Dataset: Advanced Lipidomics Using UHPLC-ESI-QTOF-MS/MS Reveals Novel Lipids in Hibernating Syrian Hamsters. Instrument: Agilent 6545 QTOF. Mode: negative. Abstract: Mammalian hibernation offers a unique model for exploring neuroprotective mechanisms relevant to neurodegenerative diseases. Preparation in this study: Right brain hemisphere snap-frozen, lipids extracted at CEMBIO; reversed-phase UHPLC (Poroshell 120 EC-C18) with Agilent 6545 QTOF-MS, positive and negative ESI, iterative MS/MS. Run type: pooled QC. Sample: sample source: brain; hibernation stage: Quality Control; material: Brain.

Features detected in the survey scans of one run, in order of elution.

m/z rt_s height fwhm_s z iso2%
448.111 43 3.3e3 1 - -
292.050 43 3.1e3 2 - -
155.046 43 3.1e3 2 - -
147.030 43 2.9e3 3 - -
260.078 43 2.8e3 2 - -
196.027 43 2.8e3 2 - -
290.034 43 2.8e3 2 - -
324.092 43 2.8e3 2 - -
106.981 43 2.8e3 2 - -
439.048 43 2.6e3 3 - -
131.035 43 2.6e3 3 - -
200.056 43 2.5e3 3 - -
230.103 43 2.3e3 2 - -
428.056 43 2.3e3 2 - -
100.040 43 2.3e3 5 - -
220.041 43 2.2e3 1 - -
300.042 43 2.2e3 2 - -
139.006 43 2.1e3 2 - -
116.035 43 2.0e3 6 - -
267.012 43 1.8e3 2 - -
142.051 43 1.7e3 3 - -
161.007 43 1.7e3 2 - -
1043.970 43 1.7e3 2 - -
149.986 43 1.6e3 3 - -
1049.037 43 1.5e3 2 - -
156.066 43 1.5e3 4 - -
323.052 43 1.5e3 2 - -
111.045 43 1.4e3 2 - -
235.987 43 1.4e3 2 - -
129.065 43 1.4e3 2 - -
103.002 43 1.4e3 2 - -
396.054 43 1.3e3 3 - -
172.061 43 1.3e3 2 - -
238.038 43 1.3e3 1 - -
204.051 43 1.2e3 3 - -
210.007 43 1.2e3 2 - -
230.068 43 1.2e3 2 - -
338.109 43 1.1e3 3 - -
264.072 43 1.1e3 2 - -
244.045 43 1.0e3 3 - -
232.083 43 1.0e3 3 - -
126.057 43 9.9e2 4 - -
346.043 43 9.7e2 2 - -
275.087 43 7.9e2 2 - -
126.019 44 6.1e3 2 - -
172.988 44 5.8e3 2 - -
144.030 44 5.5e3 2 - -
301.065 44 4.4e3 2 - -
182.045 44 4.1e3 2 - -
138.055 44 3.5e3 2 - -
184.072 44 3.4e3 3 - -
134.865 44 2.2e3 2 - -
160.061 44 2.2e3 2 - -
189.040 44 2.0e3 2 - -
231.098 44 2.0e3 2 - -
214.048 44 1.8e3 4 - -
227.013 44 1.8e3 1 - -
202.035 44 1.3e3 5 - -
359.045 44 1.1e3 2 - -
110.025 44 1.0e3 6 - -
120.901 44 4.6e3 2 - -
232.046 44 2.6e3 4 - -
374.221 44 2.1e3 3 - -
257.076 45 6.5e3 2 - -
171.028 45 6.1e3 2 - -
236.020 45 3.2e3 2 - -
240.049 45 2.5e3 3 - -
154.012 45 1.8e3 7 - -
487.305 45 1.6e3 12 1 -
188.020 45 1.5e3 2 - -
149.046 45 1.2e3 4 - -
210.039 45 1.0e3 2 - -
101.024 45 6.6e3 3 - -
243.062 45 5.6e3 4 - -
113.024 45 5.6e3 3 - -
1083.983 45 5.1e3 3 1 -
180.063 45 4.3e3 6 - -
242.075 45 4.1e3 2 - -
239.076 45 3.4e3 3 - -
299.096 45 3.2e3 2 - -
333.094 45 3.2e3 2 - -
209.066 45 3.0e3 2 - -
223.019 45 3.0e3 3 - -
222.134 45 2.7e3 3 - -
222.098 45 2.1e3 3 - -
391.096 45 2.1e3 1 - -
184.001 45 2.1e3 4 - -
143.035 45 2.0e3 3 - -
103.040 45 2.0e3 4 - -
312.130 45 1.9e3 2 - -
306.117 45 1.9e3 2 - -
1085.893 45 1.9e3 3 - -
131.070 45 1.7e3 2 - -
283.114 45 1.7e3 2 - -
125.023 45 1.5e3 4 - -
183.005 45 1.5e3 3 - -
220.082 45 1.1e3 4 - -
214.069 45 1.0e3 2 - -
108.902 45 8.5e2 3 - -
101.002 45 8.4e2 3 - -
1062.017 45 8.2e2 3 - -
181.071 46 6.5e3 4 - -
112.051 46 6.4e3 3 - -
1081.897 46 5.8e3 3 1 102
139.984 46 4.8e3 3 - -
317.138 46 4.5e3 2 - -
217.012 46 4.4e3 3 - -
227.065 46 4.2e3 4 - -
325.125 46 3.8e3 4 - -
184.059 46 3.2e3 2 - -
251.993 46 2.4e3 3 - -
258.049 46 2.4e3 5 - -
298.114 46 2.4e3 5 - -
228.039 46 2.2e3 3 - -
243.039 46 1.8e3 4 - -
314.087 46 1.8e3 3 - -
252.145 46 1.8e3 2 - -
428.276 46 1.7e3 5 1 -
206.011 46 1.6e3 4 - -
305.023 46 1.5e3 3 - -
418.973 46 1.4e3 2 - -
323.193 46 1.3e3 3 - -
268.103 46 1.3e3 3 - -
271.100 46 1.2e3 3 - -
266.089 46 1.1e3 5 - -
308.032 46 1.1e3 4 - -
366.151 46 1.1e3 4 - -
402.999 46 1.1e3 2 - -
290.970 46 1.0e3 2 - -
200.033 46 1.0e3 2 - -
412.155 46 9.8e2 4 - -
265.176 46 9.3e2 2 - -
230.985 46 9.1e2 4 - -
221.984 46 8.2e2 2 - -
402.110 46 7.8e2 2 - -
273.050 46 3.5e3 4 - -
263.096 46 2.6e3 3 - -
320.997 46 2.1e3 3 - -
355.136 46 1.8e3 3 - -
338.194 46 1.8e3 4 - -
434.947 46 1.6e3 3 - -
132.066 46 1.5e3 5 - -
238.994 46 1.4e3 4 - -
169.986 46 1.4e3 8 - -
281.171 46 1.3e3 2 - -
109.040 46 1.3e3 7 - -
216.028 46 1.2e3 4 - -
541.361 46 1.1e3 4 - -
196.060 46 9.5e2 2 - -
373.177 46 9.4e2 3 - -
344.102 46 8.5e2 7 - -
1077.991 46 8.2e2 6 - -
164.039 47 5.0e3 6 - -
108.020 47 4.0e3 7 - -
101.072 47 3.1e3 8 - -
107.036 47 2.5e3 3 - -
246.038 47 2.3e3 4 - -
311.179 47 2.2e3 3 - -
189.113 47 2.2e3 4 - -
209.104 47 2.1e3 2 - -
297.166 47 1.4e3 4 - -
336.972 47 1.4e3 3 - -
385.146 47 1.3e3 2 - -
187.001 47 1.1e3 4 - -
272.067 47 1.1e3 2 - -
198.075 47 1.1e3 2 - -
352.945 47 1.1e3 3 - -
339.141 47 1.0e3 4 - -
371.129 47 9.0e2 4 - -
202.012 47 8.4e2 9 - -
309.203 47 8.3e2 2 - -
296.134 47 8.1e2 4 - -
234.021 47 7.9e2 4 - -
396.126 47 3.2e3 5 - -
232.023 47 2.0e3 4 - -
323.218 47 1.5e3 2 - -
397.182 47 1.2e3 4 - -
351.174 47 1.1e3 3 - -
267.964 47 1.1e3 4 - -
169.086 47 1.1e3 5 - -
295.044 47 1.0e3 2 - -
346.164 47 9.7e2 3 - -
204.124 47 8.9e2 2 - -
277.073 47 8.2e2 9 - -
189.088 47 8.0e2 6 - -
242.176 48 3.4e3 3 1 -
212.090 48 2.3e3 3 - -
288.060 48 2.3e3 4 - -
115.020 48 2.0e3 5 - -
258.075 48 1.8e3 3 - -
203.082 48 1.6e3 3 - -
353.205 48 1.4e3 4 - -
159.102 48 1.3e3 3 - -
287.101 48 1.2e3 3 - -
329.087 48 1.2e3 5 - -
125.097 48 1.1e3 4 - -
171.102 48 2.8e3 4 1 -
310.150 48 2.7e3 4 - -
302.076 48 2.1e3 3 - -
201.113 48 1.9e3 3 - -
